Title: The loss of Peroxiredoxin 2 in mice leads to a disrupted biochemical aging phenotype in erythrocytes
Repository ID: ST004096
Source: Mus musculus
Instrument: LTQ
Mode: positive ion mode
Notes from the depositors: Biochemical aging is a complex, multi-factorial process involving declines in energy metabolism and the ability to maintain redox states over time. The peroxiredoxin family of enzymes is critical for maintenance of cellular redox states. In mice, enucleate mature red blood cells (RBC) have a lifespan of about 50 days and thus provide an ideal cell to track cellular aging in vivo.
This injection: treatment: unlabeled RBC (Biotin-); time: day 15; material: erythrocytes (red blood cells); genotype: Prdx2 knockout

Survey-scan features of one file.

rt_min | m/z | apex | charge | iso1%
5.39 | 528.3 | 2.8e4 | - | -
5.39 | 832.9 | 2.6e4 | - | -
5.39 | 576.4 | 2.4e4 | - | -
5.39 | 964.4 | 2.2e4 | - | -
5.39 | 708.3 | 1.9e4 | - | -
5.39 | 876.4 | 1.6e4 | - | -
5.39 | 694.6 | 1.5e4 | - | -
5.39 | 652.3 | 1.5e4 | - | -
5.39 | 630.5 | 1.3e4 | - | -
5.39 | 484.2 | 5.0e4 | - | -
5.39 | 264.1 | 4.9e4 | - | -
5.39 | 349.2 | 4.2e4 | - | -
5.39 | 406.4 | 3.7e4 | - | -
5.39 | 402.3 | 3.3e4 | - | -
5.39 | 347.3 | 3.2e4 | - | -
5.39 | 572.3 | 2.3e4 | - | -
5.39 | 220.1 | 2.2e4 | - | -
5.39 | 616.5 | 2.1e4 | - | -
5.39 | 438.2 | 2.0e4 | - | -
5.39 | 189.1 | 1.5e4 | - | -
5.40 | 454.1 | 4.2e4 | - | -
5.40 | 224.1 | 3.7e4 | - | -
5.40 | 269.2 | 3.0e4 | - | -
5.40 | 820.4 | 2.8e4 | - | -
5.40 | 872.3 | 2.8e4 | - | -
5.40 | 215.2 | 2.6e4 | - | -
5.40 | 749.8 | 2.3e4 | - | -
5.40 | 905.3 | 2.2e4 | - | -
5.40 | 974.5 | 1.9e4 | - | -
5.40 | 666.3 | 1.9e4 | - | -
5.40 | 621.2 | 1.7e4 | - | -
5.40 | 766.8 | 1.7e4 | - | -
5.40 | 863.4 | 1.4e4 | - | -
5.41 | 843.5 | 4.7e4 | 1 | 41
5.41 | 478.2 | 4.5e4 | - | -
5.41 | 358.2 | 3.9e4 | - | -
5.41 | 467.5 | 3.4e4 | - | -
5.41 | 268.2 | 3.3e4 | - | -
5.41 | 466.1 | 2.8e4 | - | -
5.41 | 514.3 | 2.5e4 | - | -
5.41 | 506.2 | 2.3e4 | - | -
5.41 | 491.3 | 2.2e4 | - | -
5.41 | 451.0 | 2.2e4 | - | -
5.41 | 761.9 | 1.7e4 | - | -
5.41 | 667.2 | 1.6e4 | - | -
5.41 | 618.2 | 1.5e4 | - | -
5.41 | 795.6 | 1.4e4 | - | -
5.41 | 162.1 | 1.3e4 | - | -
5.41 | 430.4 | 6.6e4 | - | -
5.41 | 410.1 | 4.3e4 | - | -
5.41 | 835.3 | 2.9e4 | - | -
5.41 | 493.5 | 2.5e4 | - | -
5.41 | 463.0 | 2.5e4 | - | -
5.41 | 693.5 | 2.2e4 | - | -
5.41 | 850.5 | 2.2e4 | - | -
5.41 | 695.7 | 1.9e4 | - | -
5.42 | 400.2 | 7.2e4 | - | -
5.42 | 316.1 | 4.8e4 | - | -
5.42 | 159.2 | 2.8e4 | - | -
5.42 | 645.6 | 2.6e4 | - | -
5.42 | 527.4 | 1.9e4 | - | -
5.42 | 494.3 | 1.8e4 | - | -
5.42 | 522.8 | 1.7e4 | - | -
5.42 | 677.5 | 1.4e4 | - | -
5.42 | 541.5 | 1.2e4 | - | -
5.42 | 557.1 | 1.1e4 | - | -
5.43 | 412.0 | 5.0e4 | - | -
5.43 | 489.2 | 4.8e4 | 1 | 52
5.43 | 568.4 | 4.2e4 | - | -
5.43 | 449.5 | 3.8e4 | - | -
5.43 | 775.6 | 3.6e4 | - | -
5.43 | 475.3 | 3.5e4 | - | -
5.43 | 696.3 | 3.3e4 | - | -
5.43 | 969.3 | 3.1e4 | - | -
5.43 | 526.2 | 3.0e4 | - | -
5.43 | 525.2 | 2.6e4 | - | -
5.43 | 650.0 | 2.4e4 | - | -
5.43 | 904.2 | 2.3e4 | - | -
5.43 | 796.1 | 2.2e4 | - | -
5.43 | 769.2 | 2.0e4 | - | -
5.43 | 609.6 | 1.9e4 | - | -
5.43 | 862.6 | 1.8e4 | - | -
5.43 | 536.2 | 1.7e4 | - | -
5.43 | 467.2 | 1.6e4 | - | -
5.43 | 566.4 | 1.3e4 | - | -
5.43 | 751.1 | 1.2e4 | - | -
5.44 | 450.0 | 6.9e4 | 1 | 41
5.44 | 471.3 | 4.8e4 | - | -
5.44 | 302.1 | 4.6e4 | - | -
5.44 | 524.2 | 4.4e4 | - | -
5.44 | 520.3 | 4.3e4 | - | -
5.44 | 314.2 | 3.7e4 | - | -
5.44 | 853.7 | 3.6e4 | - | -
5.44 | 374.2 | 3.2e4 | - | -
5.44 | 448.2 | 2.4e4 | - | -
5.44 | 640.2 | 2.2e4 | - | -
5.44 | 699.1 | 2.1e4 | - | -
5.44 | 188.1 | 2.1e4 | - | -
5.44 | 873.4 | 2.1e4 | - | -
5.44 | 564.4 | 2.0e4 | - | -
5.44 | 772.4 | 1.9e4 | - | -
5.44 | 567.8 | 1.8e4 | - | -
5.44 | 720.4 | 1.3e4 | - | -
5.44 | 422.0 | 6.1e4 | - | -
5.44 | 263.2 | 6.0e4 | - | -
5.44 | 327.3 | 4.5e4 | - | -
5.44 | 504.4 | 4.3e4 | - | -
5.44 | 255.2 | 4.1e4 | - | -
5.44 | 272.1 | 4.1e4 | - | -
5.44 | 387.3 | 3.8e4 | - | -
5.44 | 480.9 | 3.2e4 | - | -
5.44 | 848.2 | 2.6e4 | - | -
5.44 | 460.3 | 2.6e4 | - | -
5.44 | 898.6 | 2.5e4 | - | -
5.44 | 827.4 | 2.3e4 | - | -
5.44 | 461.5 | 2.2e4 | - | -
5.44 | 942.4 | 1.7e4 | - | -
5.44 | 674.2 | 1.7e4 | - | -
5.44 | 644.2 | 1.6e4 | - | -
5.44 | 880.4 | 1.5e4 | - | -
5.44 | 875.4 | 1.3e4 | - | -
5.45 | 283.2 | 5.3e4 | - | -
5.45 | 150.2 | 5.1e4 | - | -
5.45 | 480.2 | 4.0e4 | - | -
5.45 | 456.3 | 3.2e4 | - | -
5.45 | 505.4 | 3.0e4 | - | -
5.45 | 811.3 | 3.0e4 | - | -
5.45 | 388.2 | 2.9e4 | - | -
5.45 | 455.3 | 2.8e4 | - | -
5.45 | 728.5 | 2.4e4 | - | -
5.45 | 727.5 | 2.4e4 | - | -
5.45 | 543.3 | 2.3e4 | 1 | 56
5.45 | 482.4 | 2.2e4 | - | -
5.45 | 123.1 | 2.1e4 | - | -
5.45 | 492.1 | 2.1e4 | - | -
5.45 | 496.3 | 1.9e4 | - | -
5.45 | 732.5 | 1.9e4 | - | -
5.45 | 495.4 | 1.9e4 | - | -
5.45 | 565.8 | 1.8e4 | - | -
5.45 | 903.6 | 1.7e4 | - | -
5.46 | 766.5 | 7.0e4 | 1 | 61
5.46 | 379.2 | 6.3e4 | - | -
5.46 | 317.4 | 5.4e4 | - | -
5.46 | 725.5 | 5.1e4 | - | -
5.46 | 549.4 | 4.2e4 | - | -
5.46 | 129.1 | 4.0e4 | - | -
5.46 | 437.1 | 3.8e4 | - | -
5.46 | 637.3 | 3.8e4 | - | -
5.46 | 172.2 | 3.4e4 | - | -
5.46 | 511.4 | 3.4e4 | - | -
5.46 | 555.2 | 3.2e4 | - | -
5.46 | 124.2 | 2.9e4 | - | -
5.46 | 284.2 | 2.8e4 | - | -
5.46 | 771.3 | 2.6e4 | - | -
5.46 | 719.0 | 2.3e4 | - | -
5.46 | 683.4 | 2.3e4 | - | -
5.46 | 795.4 | 1.9e4 | - | -
5.46 | 262.2 | 1.9e4 | - | -
5.46 | 742.3 | 1.9e4 | - | -
5.46 | 613.4 | 1.6e4 | - | -
5.46 | 749.5 | 1.5e4 | - | -
5.46 | 153.2 | 1.5e4 | - | -
5.46 | 729.0 | 1.4e4 | - | -
5.46 | 735.1 | 1.3e4 | - | -
5.46 | 407.4 | 5.4e4 | - | -
5.46 | 431.3 | 5.3e4 | - | -
5.46 | 320.2 | 4.1e4 | - | -
5.46 | 774.7 | 4.0e4 | - | -
5.46 | 639.5 | 3.9e4 | - | -
5.46 | 537.4 | 3.4e4 | - | -
5.46 | 810.7 | 3.3e4 | - | -
5.46 | 776.8 | 3.2e4 | - | -
5.46 | 534.4 | 1.5e4 | - | -
5.46 | 573.3 | 1.5e4 | - | -
5.46 | 562.1 | 1.3e4 | - | -
5.47 | 319.2 | 6.7e4 | - | -
5.47 | 201.0 | 6.0e4 | - | -
5.47 | 551.4 | 5.1e4 | 1 | 42
5.47 | 424.1 | 3.6e4 | - | -
5.47 | 499.3 | 3.3e4 | - | -
5.47 | 410.3 | 3.2e4 | - | -
5.47 | 432.3 | 2.9e4 | - | -
5.47 | 743.7 | 2.5e4 | - | -
5.47 | 596.5 | 2.2e4 | - | -
5.47 | 964.2 | 2.0e4 | 1 | 68
5.47 | 192.1 | 1.6e4 | - | -
5.47 | 604.5 | 1.5e4 | - | -
5.47 | 801.3 | 1.4e4 | - | -
5.47 | 581.7 | 1.4e4 | - | -
5.47 | 857.4 | 1.2e4 | - | -
5.47 | 628.6 | 6.0e4 | - | -
5.47 | 630.4 | 5.8e4 | 1 | 30
5.47 | 741.4 | 4.4e4 | - | -
5.47 | 375.3 | 4.2e4 | - | -
5.47 | 740.6 | 3.6e4 | - | -
5.47 | 622.3 | 3.3e4 | - | -
5.47 | 406.2 | 3.2e4 | - | -
5.47 | 423.4 | 2.8e4 | - | -
5.47 | 794.3 | 2.3e4 | - | -
5.47 | 133.1 | 2.3e4 | - | -
